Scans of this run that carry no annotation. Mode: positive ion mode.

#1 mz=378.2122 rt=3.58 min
97.0666  509
99.1279  664
101.1314  352
109.1053  179
113.1327  293
114.9778  550
123.1622  316
137.1190  283
141.1528  445
157.1349  678
248.1407  518
343.2837  289
360.2960  999
361.2756  743

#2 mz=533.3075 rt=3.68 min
343.2759  145
389.2340  140
403.2254  391
433.2940  117
469.4886  119
473.4135  222
475.4005  235
489.3213  178
497.7538  354
498.4018  210
514.5587  305
515.3574  999
516.3196  574
524.8989  580

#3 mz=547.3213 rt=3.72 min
311.2455  129
341.2153  118
374.3084  117
417.3175  369
448.9673  114
459.2706  196
487.2463  245
489.2923  167
503.3590  114
511.4948  144
512.2518  192
515.2758  145
529.3323  999
530.3688  450

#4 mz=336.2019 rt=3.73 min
97.0192  105
101.1181  77
123.1369  108
137.1581  79
138.0987  79
164.1720  95
222.1551  90
278.2792  98
285.2417  73
290.2383  82
300.2668  120
301.1655  111
318.2293  999
319.2494  347

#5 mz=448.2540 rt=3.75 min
97.0615  231
99.1306  264
113.0169  213
115.1217  226
123.1150  255
157.1126  169
169.0747  403
301.1964  159
318.1919  386
371.3452  184
413.3252  354
429.3396  158
430.3916  431
431.3499  999

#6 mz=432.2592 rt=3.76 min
123.0753  95
279.1503  131
319.1433  75
321.0613  160
335.1589  274
373.2531  165
375.3244  105
377.1557  427
387.3463  79
397.2868  128
398.3014  121
414.4765  81
415.3150  999
416.2179  604

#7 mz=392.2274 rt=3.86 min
97.0462  245
101.0624  128
113.0379  346
115.1392  195
123.1302  222
157.1091  355
262.2217  127
329.1721  163
341.2301  132
346.2902  165
357.1739  503
373.3278  275
374.2639  879
375.2583  999

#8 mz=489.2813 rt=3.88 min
123.0446  81
303.3094  105
329.2103  151
359.3169  128
391.3031  110
401.4078  189
429.3031  175
431.3304  142
443.3611  183
453.3872  193
454.2481  200
471.2787  999
472.2942  650
480.8649  641

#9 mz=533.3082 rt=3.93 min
255.1572  103
343.2493  99
345.1575  100
403.2150  391
445.2746  169
457.2687  134
459.3189  102
473.2570  261
475.3203  196
497.2910  206
498.3378  199
515.3445  999
516.3708  478
524.8749  298

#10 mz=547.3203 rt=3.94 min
311.2396  171
417.2676  430
427.2893  162
449.1256  179
459.2593  191
487.3346  263
489.3156  304
503.2191  160
511.4559  143
512.4260  182
515.3096  320
528.6205  247
529.4095  999
530.3317  653

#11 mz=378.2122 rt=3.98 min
95.0546  196
99.1209  742
101.0869  367
111.0973  283
113.0554  648
115.1420  659
123.1173  386
141.0807  311
157.1041  455
248.1377  344
343.2274  190
359.2331  239
360.2653  999
361.2178  749

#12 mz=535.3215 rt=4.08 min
305.2137  112
405.2987  339
415.2119  136
437.1204  123
447.3325  124
473.3591  119
475.3332  281
477.3318  181
491.3343  125
499.4881  198
500.3737  202
516.6619  175
517.3688  999
518.4097  301

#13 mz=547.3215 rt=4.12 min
311.3349  119
417.2747  406
443.3666  100
449.1822  102
471.3170  113
487.3551  199
489.3548  139
501.4553  105
503.3545  148
511.3932  120
512.3323  209
515.2496  118
529.2351  999
530.3858  389

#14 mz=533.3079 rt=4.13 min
255.1442  109
343.2490  182
403.1663  303
413.2708  119
445.2642  257
457.3494  135
473.3293  291
475.3478  227
477.2426  240
497.5326  198
498.4748  223
515.3559  999
516.3700  563
524.9689  365

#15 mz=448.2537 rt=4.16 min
99.0306  208
109.0649  146
113.1050  164
114.9648  186
123.0160  213
141.0339  192
157.0090  209
169.0537  346
204.1317  154
318.1660  547
413.3077  230
429.3362  226
430.3357  380
431.2605  999

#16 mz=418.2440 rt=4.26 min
97.0647  637
99.0442  952
109.0640  845
113.0597  682
119.0846  643
123.0805  999
151.0747  616
183.8750  577
192.1185  555
202.8174  550
249.9559  608
313.3636  615
393.0990  509
397.9305  526

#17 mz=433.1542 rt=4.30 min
215.1119  139
223.1098  72
244.9291  93
271.2842  98
279.1538  329
321.0137  306
335.1739  741
373.2950  61
377.0760  999
387.2474  81
397.3287  94
414.4337  72
415.3161  640
416.2929  344

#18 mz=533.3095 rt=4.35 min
403.3566  359
415.1869  130
435.1133  142
445.3273  217
473.3268  252
475.3122  124
477.3785  153
487.3650  132
497.4312  166
498.4094  174
514.6030  235
515.4101  999
516.3415  453
524.6929  354

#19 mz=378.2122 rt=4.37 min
97.0733  488
99.0494  556
101.1340  307
111.0644  420
112.9596  396
115.0359  467
123.0837  277
141.0362  309
157.0742  731
248.1424  579
295.2704  161
359.2554  232
360.2607  999
361.1797  585

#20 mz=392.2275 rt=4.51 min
99.0847  280
113.0747  317
123.1381  159
127.1570  139
141.1311  141
149.0268  122
157.0843  269
169.0578  130
332.0121  190
334.3484  139
357.2131  380
373.4150  320
374.3105  848
375.2220  999

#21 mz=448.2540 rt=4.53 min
97.0810  167
99.0659  284
109.1124  168
111.0854  164
113.0468  189
115.0456  208
169.0419  382
318.1836  459
391.1530  373
392.1820  770
413.1254  315
429.4879  240
430.3546  381
431.2236  999

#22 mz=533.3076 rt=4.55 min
255.1142  119
403.2910  338
433.1988  132
445.4350  110
456.4156  103
457.3737  108
473.4580  412
475.1805  190
497.4514  128
498.3381  144
514.6611  192
515.4108  999
516.4075  370
524.8499  553

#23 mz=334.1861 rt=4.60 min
97.1280  437
99.1232  244
101.1011  298
109.1504  143
113.1445  266
115.1395  281
123.1590  151
149.1537  193
157.1036  150
169.1934  306
204.2065  174
299.1995  225
316.1875  816
317.2398  999

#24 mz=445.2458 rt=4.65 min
255.0696  125
313.1895  124
315.1695  84
325.3324  87
357.2919  152
371.2998  88
385.2223  195
387.2997  98
399.3562  217
409.3743  190
427.3422  999
428.3120  469
429.0717  214
436.8474  237

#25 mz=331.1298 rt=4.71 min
83.0704  86
101.0874  46
175.0261  699
181.0403  83
203.1971  52
227.0464  83
231.0853  396
270.2881  43
271.1914  59
275.0984  999
285.2162  42
312.1935  46
313.2307  278
314.1621  52

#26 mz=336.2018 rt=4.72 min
99.1386  51
113.1539  59
123.1107  73
173.1421  67
204.0458  68
206.1666  62
222.1295  149
276.3406  86
278.2701  70
290.3423  88
300.2236  76
301.3055  48
318.2513  999
319.1974  263

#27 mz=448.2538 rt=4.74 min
97.0564  148
99.1176  205
115.0834  240
123.0852  209
141.0363  177
157.0851  193
169.1673  424
187.1427  151
318.1954  420
397.3365  144
413.3538  226
429.4488  279
430.3546  436
431.2440  999

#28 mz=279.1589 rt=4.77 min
95.0851  95
109.1011  169
121.1011  140
123.0804  99
137.0965  379
139.1117  107
149.0235  877
149.1333  97
151.1118  125
177.1278  112
233.1539  102
261.1848  146
261.2217  222
279.1574  999

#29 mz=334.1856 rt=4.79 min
97.0625  264
99.0767  215
101.0791  285
113.1312  221
123.1188  168
131.0872  130
149.0852  157
155.1441  133
157.0656  179
167.1107  151
169.1337  185
171.1945  169
316.2953  594
317.1439  999

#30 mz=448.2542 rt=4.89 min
99.0346  193
115.1210  181
123.0954  162
157.1193  167
169.0731  267
318.2373  345
353.2268  555
354.2218  266
391.1468  999
392.2000  411
413.2822  185
429.3262  217
430.3438  355
431.2182  845

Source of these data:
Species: Homo sapiens
Acquired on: LTQ Orbitrap Velos
Material: hepatocarcinoma cell line cells
Time: 24 h
Treatment: Ebola virus infection
Extract: chloroform/methanol lipid phase (MPLEx)
Method: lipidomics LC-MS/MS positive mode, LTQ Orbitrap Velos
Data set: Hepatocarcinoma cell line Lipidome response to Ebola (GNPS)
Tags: omics, lipidomics, Ebola
Repository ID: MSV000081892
